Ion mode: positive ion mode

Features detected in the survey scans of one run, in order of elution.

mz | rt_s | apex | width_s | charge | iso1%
101.009 | 830 | 1.2e1 | 9 | - | -
100.961 | 830 | 6.1e0 | 5 | - | -
443.327 | 830 | 6.1e0 | 4 | - | -
482.463 | 830 | 5.1e0 | 4 | - | -
140.994 | 830 | 3.4e1 | 6 | - | -
101.071 | 830 | 2.1e1 | 6 | - | -
145.961 | 831 | 2.9e1 | 4 | - | -
128.958 | 831 | 7.1e0 | 5 | - | -
385.286 | 831 | 7.1e0 | 3 | - | -
242.888 | 831 | 5.1e0 | 4 | - | -
746.555 | 832 | 1.8e1 | 10 | - | -
100.010 | 832 | 1.7e1 | 9 | - | -
153.964 | 832 | 8.1e0 | 5 | - | -
112.518 | 832 | 3.8e1 | 77 | - | -
101.962 | 832 | 5.1e0 | 5 | - | -
658.520 | 833 | 1.1e1 | 7 | - | -
185.991 | 833 | 6.1e0 | 3 | - | -
223.994 | 833 | 2.9e1 | 4 | - | -
163.988 | 833 | 4.1e0 | 5 | - | -
291.892 | 834 | 8.1e0 | 4 | - | -
158.966 | 835 | 3.1e1 | 14 | - | -
103.963 | 835 | 5.1e0 | 7 | - | -
160.982 | 835 | 8.1e0 | 3 | - | -
114.968 | 835 | 5.1e0 | 6 | - | -
154.969 | 836 | 1.6e1 | 8 | - | -
101.012 | 836 | 1.2e1 | 4 | - | -
117.964 | 836 | 9.1e0 | 6 | - | -
639.164 | 836 | 8.1e0 | 3 | - | -
124.959 | 836 | 8.1e0 | 3 | - | -
113.519 | 836 | 6.1e0 | 4 | - | -
102.511 | 836 | 7.1e0 | 7 | - | -
101.965 | 836 | 5.1e0 | 2 | - | -
790.600 | 837 | 8.1e0 | 4 | - | -
140.959 | 837 | 1.2e1 | 5 | - | -
363.818 | 838 | 6.5e0 | 4 | - | -
102.036 | 838 | 4.8e0 | 7 | - | -
186.982 | 839 | 3.8e1 | 8 | - | -
145.958 | 839 | 2.5e1 | 11 | - | -
117.957 | 839 | 7.1e0 | 8 | - | -
100.955 | 839 | 6.5e0 | 4 | - | -
112.958 | 839 | 5.9e0 | 3 | - | -
110.020 | 839 | 2.8e1 | 18 | - | -
156.991 | 839 | 1.5e1 | 11 | - | -
102.126 | 839 | 8.1e0 | 5 | - | -
110.017 | 841 | 2.6e1 | 6 | - | -
101.505 | 841 | 1.2e1 | 6 | - | -
446.128 | 841 | 8.1e0 | 4 | - | -
153.959 | 841 | 6.1e0 | 5 | - | -
295.885 | 842 | 6.3e0 | 4 | - | -
130.963 | 842 | 4.6e0 | 7 | - | -
702.551 | 842 | 1.2e1 | 12 | - | -
114.017 | 842 | 1.2e1 | 4 | - | -
101.071 | 843 | 2.7e1 | 8 | - | -
112.969 | 843 | 5.1e0 | 5 | - | -
245.888 | 843 | 1.8e1 | 3 | - | -
286.912 | 843 | 1.6e1 | 8 | - | -
614.483 | 843 | 1.3e1 | 8 | - | -
101.010 | 843 | 1.2e1 | 4 | - | -
102.031 | 843 | 7.1e0 | 4 | - | -
241.888 | 844 | 2.7e1 | 7 | - | -
467.280 | 844 | 1.2e1 | 4 | - | -
154.975 | 845 | 2.4e1 | 7 | - | -
137.968 | 845 | 1.4e1 | 4 | - | -
149.951 | 845 | 5.1e0 | 3 | - | -
142.989 | 846 | 2.4e1 | 5 | - | -
399.308 | 846 | 1.3e1 | 5 | - | -
536.218 | 846 | 1.0e1 | 5 | - | -
111.474 | 846 | 5.1e0 | 3 | - | -
147.948 | 846 | 4.1e0 | 6 | - | -
113.016 | 846 | 3.6e1 | 81 | - | -
100.013 | 846 | 2.4e1 | 41 | - | -
284.911 | 846 | 2.4e1 | 5 | - | -
707.484 | 846 | 7.1e0 | 4 | - | -
100.958 | 846 | 6.1e0 | 4 | - | -
279.239 | 847 | 2.1e1 | 3 | - | -
619.418 | 847 | 5.1e0 | 4 | - | -
165.992 | 847 | 2.2e1 | 5 | - | -
271.095 | 847 | 1.8e1 | 5 | - | -
578.175 | 847 | 1.0e1 | 7 | - | -
158.001 | 847 | 8.1e0 | 5 | - | -
492.466 | 848 | 6.8e0 | 4 | - | -
113.515 | 848 | 5.1e0 | 5 | - | -
195.987 | 848 | 4.1e0 | 4 | - | -
537.192 | 848 | 1.6e1 | 4 | - | -
113.963 | 849 | 2.5e1 | 13 | - | -
526.429 | 850 | 1.3e1 | 7 | - | -
302.982 | 850 | 7.9e0 | 5 | - | -
149.023 | 850 | 7.1e0 | 5 | - | -
112.977 | 850 | 7.1e0 | 4 | - | -
541.452 | 850 | 5.1e0 | 4 | - | -
284.914 | 850 | 3.0e1 | 4 | - | -
112.522 | 850 | 2.5e1 | 6 | - | -
113.966 | 850 | 1.9e1 | 16 | - | -
702.539 | 850 | 1.4e1 | 3 | - | -
112.965 | 850 | 7.1e0 | 6 | - | -
111.962 | 850 | 5.1e0 | 5 | - | -
564.570 | 850 | 4.1e0 | 5 | - | -
141.958 | 851 | 3.8e1 | 3 | - | -
584.509 | 851 | 5.1e0 | 5 | - | -
186.983 | 852 | 3.2e1 | 4 | - | -
377.321 | 852 | 7.1e0 | 5 | - | -
468.464 | 852 | 6.1e0 | 4 | - | -
223.990 | 853 | 3.2e1 | 25 | - | -
570.460 | 853 | 9.1e0 | 3 | - | -
672.512 | 853 | 3.0e0 | 4 | - | -
505.257 | 853 | 3.9e1 | 8 | - | -
541.196 | 853 | 2.9e1 | 2 | - | -
165.991 | 853 | 1.9e1 | 6 | - | -
101.511 | 853 | 1.4e1 | 7 | - | -
110.017 | 854 | 2.5e1 | 9 | - | -
271.099 | 854 | 1.7e1 | 3 | - | -
576.402 | 854 | 6.1e0 | 5 | - | -
244.883 | 854 | 1.2e1 | 4 | - | -
634.628 | 854 | 7.1e0 | 7 | - | -
619.443 | 855 | 9.1e0 | 8 | - | -
594.589 | 855 | 7.1e0 | 4 | - | -
241.886 | 855 | 3.0e1 | 4 | - | -
158.960 | 855 | 2.2e1 | 4 | - | -
483.276 | 855 | 2.2e1 | 3 | - | -
245.885 | 856 | 2.5e1 | 4 | - | -
101.075 | 856 | 2.3e1 | 4 | - | -
537.187 | 856 | 1.2e1 | 4 | - | -
102.129 | 857 | 1.0e1 | 3 | - | -
137.966 | 857 | 1.1e1 | 4 | - | -
594.605 | 857 | 6.1e0 | 5 | - | -
617.414 | 857 | 6.1e0 | 5 | - | -
304.977 | 857 | 4.1e0 | 4 | - | -
582.590 | 857 | 3.0e0 | 5 | - | -
408.367 | 858 | 1.0e1 | 4 | - | -
185.986 | 858 | 9.6e0 | 4 | - | -
158.968 | 858 | 2.0e1 | 2 | - | -
256.910 | 858 | 1.4e1 | 7 | - | -
125.973 | 858 | 9.1e0 | 5 | - | -
114.016 | 860 | 1.3e1 | 5 | - | -
224.996 | 860 | 9.1e0 | 4 | - | -
195.992 | 860 | 6.1e0 | 5 | - | -
505.255 | 862 | 3.2e1 | 3 | - | -
145.955 | 862 | 3.1e1 | 3 | - | -
245.886 | 862 | 2.3e1 | 6 | - | -
101.510 | 862 | 1.2e1 | 7 | - | -
149.032 | 862 | 7.5e0 | 6 | - | -
422.387 | 863 | 1.3e1 | 3 | - | -
311.262 | 863 | 3.7e1 | 7 | - | -
117.964 | 863 | 1.1e1 | 6 | - | -
421.351 | 863 | 9.1e0 | 3 | - | -
244.882 | 864 | 1.0e1 | 4 | - | -
116.976 | 864 | 4.1e0 | 5 | - | -
241.889 | 864 | 3.2e1 | 7 | - | -
467.273 | 864 | 1.8e1 | 10 | - | -
271.099 | 864 | 1.4e1 | 4 | - | -
526.418 | 864 | 1.1e1 | 4 | - | -
165.988 | 865 | 1.8e1 | 9 | - | -
270.605 | 865 | 1.1e1 | 3 | - | -
185.993 | 865 | 9.1e0 | 5 | - | -
751.535 | 865 | 8.1e0 | 6 | - | -
270.096 | 865 | 3.1e1 | 7 | - | -
156.987 | 866 | 1.0e1 | 6 | - | -
109.520 | 866 | 8.1e0 | 6 | - | -
433.247 | 866 | 7.1e0 | 3 | - | -
178.987 | 866 | 6.1e0 | 4 | - | -
538.542 | 866 | 6.1e0 | 6 | - | -
182.198 | 866 | 8.1e0 | 3 | - | -
540.552 | 866 | 8.1e0 | 2 | - | -
541.202 | 867 | 2.7e1 | 4 | - | -
138.979 | 867 | 1.8e1 | 3 | - | -
115.962 | 867 | 1.8e1 | 6 | - | -
140.949 | 867 | 7.1e0 | 4 | - | -
482.412 | 867 | 7.1e0 | 4 | - | -
113.964 | 868 | 1.6e1 | 3 | - | -
282.920 | 868 | 1.1e1 | 5 | - | -
641.118 | 868 | 8.1e0 | 4 | - | -
101.963 | 868 | 6.1e0 | 13 | - | -
466.270 | 868 | 3.5e1 | 12 | - | -
117.963 | 868 | 9.1e0 | 6 | - | -
167.001 | 868 | 4.1e0 | 4 | - | -
131.531 | 868 | 3.0e0 | 4 | - | -
453.793 | 869 | 1.6e1 | 4 | - | -
291.616 | 869 | 1.0e1 | 9 | - | -
149.028 | 869 | 5.1e0 | 5 | - | -
485.287 | 869 | 1.1e1 | 4 | - | -
496.475 | 870 | 9.1e0 | 4 | - | -
128.955 | 870 | 8.1e0 | 5 | - | -
113.519 | 870 | 6.1e0 | 2 | - | -
156.995 | 871 | 1.3e1 | 3 | - | -
158.962 | 871 | 2.1e1 | 8 | - | -
490.441 | 871 | 8.1e0 | 8 | - | -
632.629 | 871 | 7.7e0 | 6 | - | -
314.271 | 872 | 1.4e1 | 5 | - | -
269.105 | 872 | 7.2e0 | 3 | - | -
682.146 | 872 | 6.1e0 | 6 | - | -
112.518 | 872 | 3.7e1 | 30 | - | -
138.982 | 872 | 1.4e1 | 6 | - | -
154.960 | 873 | 1.2e1 | 4 | - | -
580.551 | 873 | 7.1e0 | 4 | - | -
506.488 | 873 | 5.1e0 | 3 | - | -
270.604 | 873 | 8.1e0 | 8 | - | -
102.507 | 873 | 7.1e0 | 6 | - | -
505.264 | 874 | 2.8e1 | 3 | - | -
245.887 | 874 | 2.4e1 | 3 | - | -
144.982 | 874 | 1.9e1 | 6 | - | -
